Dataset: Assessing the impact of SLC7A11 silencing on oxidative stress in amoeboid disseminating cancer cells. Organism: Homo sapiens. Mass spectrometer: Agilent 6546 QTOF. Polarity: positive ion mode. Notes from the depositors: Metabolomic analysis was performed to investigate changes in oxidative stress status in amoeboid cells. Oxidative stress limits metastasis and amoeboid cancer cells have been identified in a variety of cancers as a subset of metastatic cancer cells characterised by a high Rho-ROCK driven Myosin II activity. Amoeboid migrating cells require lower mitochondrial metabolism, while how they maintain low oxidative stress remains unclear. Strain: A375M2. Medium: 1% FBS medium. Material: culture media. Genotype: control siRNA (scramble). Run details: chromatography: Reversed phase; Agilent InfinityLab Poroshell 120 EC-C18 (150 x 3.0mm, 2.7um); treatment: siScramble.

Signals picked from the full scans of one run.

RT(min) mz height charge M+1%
6.48 139.085 6.4e3 - -
6.49 441.163 2.4e4 1 21
6.49 581.184 2.1e4 1 36
6.49 181.105 1.5e4 - -
6.49 210.104 1.3e4 - -
6.49 470.055 9.1e3 1 29
6.49 609.183 6.5e3 1 49
6.51 277.077 3.8e4 1 15
6.51 508.013 2.8e4 - -
6.51 226.127 2.4e4 - -
6.51 529.995 1.2e4 1 22
6.51 499.085 1.1e4 - -
6.51 170.048 9.1e3 - -
6.51 543.954 7.0e3 - -
6.51 699.940 6.2e3 - -
6.53 301.141 2.4e4 1 15
6.53 661.994 1.3e4 1 22
6.53 705.956 1.1e4 1 26
6.53 347.013 7.0e3 - -
6.53 250.102 6.5e3 - -
6.53 727.939 6.5e3 - -
6.54 249.083 1.3e4 1 18
6.54 683.975 1.2e4 - -
6.54 115.074 1.1e4 - -
6.54 425.185 6.5e3 - -
6.54 442.165 6.3e3 - -
6.56 276.093 2.5e4 - -
6.56 124.036 1.0e4 - -
6.56 757.146 8.2e3 - -
6.56 463.144 7.4e3 - -
6.56 521.973 6.1e3 - -
6.58 432.235 1.1e4 1 32
6.58 285.164 9.0e3 1 30
6.58 352.015 7.7e3 - -
6.59 367.992 1.8e4 - -
6.59 176.065 1.4e4 - -
6.59 477.104 9.1e3 - -
6.59 374.902 6.2e3 - -
6.61 154.083 1.8e4 - -
6.63 214.926 6.5e3 - -
6.64 216.053 1.6e4 - -
6.64 330.033 1.1e4 1 37
6.66 314.205 2.3e4 1 21
6.66 150.076 1.1e4 - -
6.66 112.049 9.3e3 - -
6.66 150.054 8.3e3 - -
6.66 271.124 5.9e3 - -
6.68 128.070 1.9e4 - -
6.68 213.085 8.4e3 - -
6.69 231.096 3.6e4 1 12
6.69 123.067 2.1e4 - -
6.69 253.078 2.0e4 1 13
6.69 105.044 1.1e4 - -
6.69 445.005 8.8e3 - -
6.69 108.043 8.8e3 - -
6.69 167.080 6.7e3 - -
6.71 229.153 3.2e4 1 12
6.71 581.119 3.1e4 - -
6.71 107.072 1.1e4 - -
6.71 174.122 9.7e3 - -
6.71 137.046 8.8e3 - -
6.71 153.081 8.5e3 - -
6.71 122.059 7.3e3 - -
6.71 430.096 6.0e3 - -
6.71 157.096 6.0e3 - -
6.74 472.111 3.1e4 1 22
6.74 291.066 2.4e4 - -
6.74 600.150 1.4e4 - -
6.74 181.059 7.7e3 - -
6.76 310.085 1.5e4 2 27
6.76 301.572 1.0e4 - -
6.76 212.007 9.1e3 - -
6.76 1256.289 6.7e3 1 86
6.78 427.089 3.7e4 - -
6.78 1237.818 3.4e4 1 55
6.78 134.048 2.7e4 - -
6.78 473.095 2.5e4 1 20
6.78 278.569 2.4e4 2 27
6.78 384.091 2.4e4 - -
6.78 309.077 2.3e4 - -
6.78 248.061 2.1e4 - -
6.78 616.158 1.9e4 1 62
6.78 1546.396 1.8e4 2 95
6.78 185.036 1.7e4 - -
6.78 133.053 1.5e4 - -
6.78 1236.315 1.5e4 - -
6.78 270.056 1.3e4 - -
6.78 233.057 1.3e4 - -
6.78 140.015 1.3e4 - -
6.78 247.053 1.2e4 - -
6.78 260.079 1.2e4 - -
6.78 489.119 1.2e4 - -
6.78 145.052 1.2e4 - -
6.78 342.056 1.1e4 - -
6.78 1248.306 1.0e4 2 82
6.78 1444.369 9.9e3 - -
6.78 1443.705 9.1e3 - -
6.78 292.050 8.9e3 - -
6.78 343.064 8.5e3 - -
6.78 1236.814 8.4e3 - -
6.78 109.051 8.2e3 - -
6.78 360.078 8.0e3 - -
6.78 148.063 7.9e3 - -
6.78 214.022 7.8e3 - -
6.78 367.064 7.6e3 - -
6.78 265.029 6.5e3 - -
6.79 197.127 2.5e4 - -
6.79 246.045 2.2e4 - -
6.79 165.024 2.0e4 - -
6.79 142.031 2.0e4 - -
6.79 199.070 1.6e4 - -
6.79 158.091 1.3e4 - -
6.79 294.066 1.3e4 - -
6.79 256.175 1.3e4 - -
6.79 1275.264 1.1e4 - -
6.79 556.131 1.0e4 - -
6.79 1325.297 1.0e4 1 74
6.79 175.117 8.4e3 - -
6.79 1325.800 7.7e3 2 100
6.79 131.992 7.2e3 - -
6.79 174.110 7.1e3 - -
6.79 1016.220 6.9e3 2 65
6.79 142.085 6.6e3 - -
6.81 169.096 3.8e4 1 8
6.81 795.125 2.9e4 1 25
6.81 1259.297 2.0e4 1 64
6.81 258.143 1.7e4 - -
6.81 1413.278 1.1e4 1 55
6.81 329.058 1.1e4 - -
6.81 116.069 7.0e3 - -
6.81 213.121 6.3e3 - -
6.81 1435.260 6.0e3 - -
6.81 202.178 6.0e3 - -
6.83 833.072 4.0e4 1 26
6.83 239.101 3.1e4 - -
6.83 817.105 2.7e4 1 26
6.83 640.143 1.6e4 - -
6.83 183.111 1.3e4 - -
6.83 1009.034 8.0e3 - -
6.83 971.088 7.5e3 - -
6.83 176.970 6.0e3 - -
6.84 663.125 1.9e4 1 33
6.84 839.085 1.6e4 - -
6.84 855.051 1.2e4 - -
6.84 803.194 1.1e4 - -
6.84 193.106 1.0e4 - -
6.84 679.091 8.9e3 - -
6.84 993.067 6.8e3 - -
6.86 267.143 3.7e4 1 18
6.86 367.992 1.3e4 - -
6.86 325.086 9.3e3 - -
6.86 220.067 8.0e3 - -
6.86 200.075 6.5e3 - -
6.88 146.026 4.1e4 - -
6.88 164.081 3.7e4 1 19
6.88 100.021 3.5e4 - -
6.88 111.054 2.5e4 - -
6.88 134.070 2.5e4 - -
6.88 421.095 1.8e4 - -
6.88 748.204 1.6e4 1 34
6.88 465.964 1.6e4 - -
6.88 216.053 1.6e4 - -
6.88 204.133 1.6e4 - -
6.88 207.123 1.5e4 - -
6.88 118.016 1.4e4 - -
6.88 138.102 1.3e4 - -
6.88 487.947 1.2e4 - -
6.88 770.185 1.2e4 - -
6.88 155.067 8.4e3 - -
6.88 135.054 7.9e3 - -
6.88 218.090 6.5e3 - -
6.88 399.108 6.0e3 - -
6.89 230.048 2.6e4 - -
6.89 108.055 2.1e4 - -
6.89 139.049 1.7e4 - -
6.89 112.050 1.5e4 - -
6.89 263.112 1.4e4 - -
6.89 238.117 1.4e4 1 21
6.89 122.070 1.3e4 - -
6.89 296.019 1.3e4 - -
6.89 112.086 1.1e4 - -
6.89 107.059 9.8e3 - -
6.89 121.039 7.7e3 - -
6.89 290.121 7.3e3 - -
6.89 663.910 6.0e3 - -
6.91 107.048 3.6e4 - -
6.91 105.044 3.4e4 - -
6.91 118.064 3.3e4 - -
6.91 351.120 3.2e4 1 19
6.91 103.053 2.9e4 - -
6.91 137.058 2.2e4 - -
6.91 395.989 2.2e4 1 12
6.91 260.195 1.9e4 - -
6.91 117.056 1.3e4 - -
6.91 401.100 8.1e3 - -
6.91 471.075 7.2e3 - -
6.91 108.080 7.0e3 - -
6.93 204.062 3.3e4 - -
6.93 482.214 1.6e4 1 34
6.93 284.123 1.5e4 1 19
